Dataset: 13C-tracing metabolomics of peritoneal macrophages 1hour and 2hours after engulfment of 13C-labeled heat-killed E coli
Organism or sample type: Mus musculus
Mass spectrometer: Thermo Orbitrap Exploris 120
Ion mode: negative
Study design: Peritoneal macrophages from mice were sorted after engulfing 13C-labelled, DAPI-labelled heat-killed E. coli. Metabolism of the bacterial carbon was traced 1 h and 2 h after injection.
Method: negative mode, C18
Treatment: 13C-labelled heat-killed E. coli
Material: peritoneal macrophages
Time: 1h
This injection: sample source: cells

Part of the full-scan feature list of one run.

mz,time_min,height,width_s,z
160.893,0.18,1.8e5,7,-
159.894,0.19,1.7e5,3,-
187.010,0.19,8.9e4,4,-
127.001,0.19,3.8e5,6,-
217.003,0.20,3.8e5,4,-
78.919,0.20,3.7e5,5,-
83.025,0.20,2.6e5,4,-
112.986,0.20,3.2e5,2,-
126.965,0.21,4.2e5,2,-
103.040,0.22,2.7e5,2,-
158.893,0.22,9.8e4,3,-
201.026,0.22,9.6e4,18,-
134.895,0.23,3.8e5,1,-
115.040,0.23,8.9e4,3,-
83.025,0.23,2.3e5,2,-
114.934,0.23,1.1e5,4,-
112.986,0.24,3.2e5,1,-
101.024,0.24,1.5e5,2,-
159.894,0.24,1.6e5,2,-
121.030,0.24,6.4e4,5,-
160.893,0.25,1.6e5,2,-
134.895,0.25,4.1e5,1,-
126.965,0.26,4.1e5,2,-
80.917,0.27,3.8e5,3,-
98.025,0.27,8.2e4,1,-
103.040,0.28,2.8e5,2,-
101.024,0.28,1.6e5,8,-
115.040,0.28,9.2e4,2,-
118.927,0.28,6.1e4,20,-
158.893,0.28,9.6e4,3,-
160.893,0.29,1.6e5,1,-
84.991,0.29,6.2e4,28,-
83.025,0.29,2.3e5,3,-
136.892,0.29,1.3e5,2,-
126.965,0.29,4.3e5,2,-
80.917,0.29,3.7e5,1,-
103.040,0.29,2.6e5,1,-
114.934,0.29,1.1e5,2,-
161.894,0.30,9.9e4,3,-
162.893,0.31,2.4e5,1,-
160.893,0.32,1.7e5,3,-
68.014,0.32,1.1e5,2,-
114.934,0.32,9.4e4,2,-
126.965,0.33,4.3e5,3,-
159.894,0.33,1.6e5,2,-
141.017,0.34,5.8e5,3,-
158.893,0.34,9.1e4,2,-
161.894,0.34,8.6e4,2,-
80.917,0.35,3.8e5,2,-
78.919,0.35,3.7e5,5,-
136.892,0.35,1.6e5,3,-
127.001,0.36,3.5e5,2,-
114.934,0.36,1.0e5,1,-
83.025,0.36,2.3e5,6,-
68.014,0.36,1.1e5,2,-
132.923,0.36,8.6e4,6,-
98.025,0.37,1.0e5,2,-
126.965,0.37,4.2e5,3,-
103.040,0.38,2.7e5,6,-
162.893,0.38,2.5e5,3,-
160.893,0.38,1.7e5,6,-
141.017,0.38,5.4e5,3,-
115.040,0.38,9.2e4,5,-
98.025,0.38,8.1e4,2,-
112.986,0.39,3.3e5,3,-
158.893,0.39,9.0e4,3,-
115.040,0.40,9.3e4,5,-
162.893,0.41,2.3e5,2,-
68.014,0.41,1.1e5,3,-
121.030,0.41,6.5e4,11,-
127.001,0.41,3.8e5,9,-
83.025,0.41,2.3e5,2,-
75.009,0.41,1.2e5,7,-
112.986,0.42,3.1e5,2,-
159.894,0.42,1.5e5,1,-
120.032,0.42,2.6e5,25,-
114.934,0.43,1.0e5,4,-
126.965,0.43,4.5e5,4,-
217.003,0.43,3.8e5,14,-
80.917,0.43,3.8e5,6,-
176.970,0.43,6.8e4,7,-
158.893,0.44,8.7e4,1,-
80.002,0.44,7.3e4,7,-
141.017,0.45,5.6e5,4,-
147.959,0.45,6.9e4,2,-
112.986,0.45,3.2e5,1,-
94.981,0.45,8.2e4,18,-
103.040,0.46,2.7e5,1,-
162.893,0.46,2.4e5,3,-
132.923,0.46,9.0e4,4,-
160.893,0.47,1.6e5,7,-
114.934,0.47,1.0e5,2,-
101.024,0.47,1.5e5,5,-
187.010,0.48,8.3e4,18,-
161.894,0.48,9.3e4,8,-
134.895,0.49,5.3e5,1,-
112.986,0.49,3.2e5,5,-
136.892,0.49,1.5e5,2,-
141.017,0.50,5.6e5,3,-
235.974,0.50,4.7e5,21,-
726.300,0.50,7.3e4,2,-
143.916,0.51,6.0e5,1,-
120.032,0.51,3.0e5,2,-
83.025,0.51,2.4e5,4,-
159.894,0.51,1.5e5,9,-
638.031,0.51,1.2e5,4,-
161.894,0.51,1.0e5,5,-
368.985,0.51,5.4e5,1,-
370.980,0.51,1.8e5,2,-
579.027,0.51,8.6e4,1,-
80.917,0.52,5.3e5,5,-
512.022,0.52,3.9e5,1,-
513.020,0.52,2.5e5,1,-
343.008,0.52,2.4e5,2,-
699.005,0.52,1.9e5,2,-
302.005,0.52,1.5e5,2,-
258.016,0.52,1.5e5,2,-
676.043,0.52,1.1e5,2,-
338.989,0.52,5.6e5,4,-
637.092,0.52,4.8e5,2,-
643.104,0.52,4.3e5,2,-
261.073,0.52,3.9e5,2,-
931.184,0.52,3.3e5,1,1
353.995,0.52,2.9e5,2,-
111.009,0.52,2.4e5,1,-
71.011,0.52,2.0e5,1,-
681.033,0.52,1.5e5,2,-
174.994,0.52,1.0e5,1,-
173.497,0.52,9.9e4,2,-
88.040,0.52,8.0e4,2,-
636.085,0.52,5.1e5,3,-
605.157,0.52,4.3e5,2,-
201.088,0.52,4.0e5,2,-
162.893,0.52,3.1e5,6,-
164.510,0.52,3.0e5,1,-
187.072,0.52,2.7e5,2,-
157.098,0.52,2.6e5,1,-
168.006,0.52,2.5e5,2,-
143.083,0.52,2.4e5,2,-
203.104,0.52,2.1e5,2,-
123.545,0.52,1.9e5,2,-
72.770,0.52,1.9e5,2,-
201.071,0.52,1.9e5,1,-
611.144,0.52,1.9e5,3,-
159.114,0.52,1.7e5,2,-
82.258,0.52,1.6e5,2,-
353.010,0.52,1.5e5,2,-
272.065,0.52,1.5e5,2,-
114.056,0.52,1.4e5,2,-
147.959,0.52,1.2e5,12,-
337.021,0.52,1.0e5,2,-
88.040,0.52,8.4e4,4,-
951.159,0.53,6.4e5,2,1
158.939,0.53,4.5e5,2,-
165.010,0.53,4.4e5,2,-
111.009,0.53,4.1e5,4,-
69.014,0.53,3.2e5,2,-
173.009,0.53,3.1e5,5,-
675.040,0.53,3.0e5,2,-
721.069,0.53,2.9e5,2,-
459.066,0.53,2.4e5,3,-
356.993,0.53,2.3e5,3,-
969.131,0.53,1.9e5,2,1
204.051,0.53,1.8e5,1,-
505.988,0.53,1.7e5,4,-
444.971,0.53,1.7e5,2,-
86.025,0.53,1.6e5,2,-
681.050,0.53,1.5e5,2,-
269.009,0.53,1.5e5,2,-
228.990,0.53,1.4e5,3,-
121.030,0.53,1.4e5,3,-
446.966,0.53,1.4e5,2,-
668.555,0.53,1.1e5,2,-
368.999,0.53,9.6e4,3,-
73.230,0.53,9.3e4,2,-
402.995,0.53,5.8e5,3,-
305.069,0.53,4.4e5,2,-
354.994,0.53,4.2e5,2,-
330.028,0.53,4.2e5,2,-
565.048,0.53,3.5e5,2,-
680.039,0.53,1.9e5,2,-
625.114,0.53,1.8e5,2,-
629.135,0.53,1.6e5,2,-
319.014,0.53,9.7e4,3,-
416.962,0.53,9.2e4,2,-
284.033,0.54,6.1e5,2,-
606.074,0.54,5.0e5,2,-
442.017,0.54,4.8e5,2,-
164.510,0.54,3.8e5,1,-
233.078,0.54,2.7e5,4,-
302.534,0.54,2.7e5,2,-
98.025,0.54,1.7e5,1,-
146.040,0.54,1.5e5,2,-
80.002,0.54,1.0e5,7,-
215.067,0.54,3.4e5,4,-
486.060,0.54,2.8e5,2,-
157.022,0.54,2.7e5,2,-
663.060,0.54,1.4e5,3,-
334.027,0.54,1.1e5,3,-
201.025,0.54,1.1e5,1,-
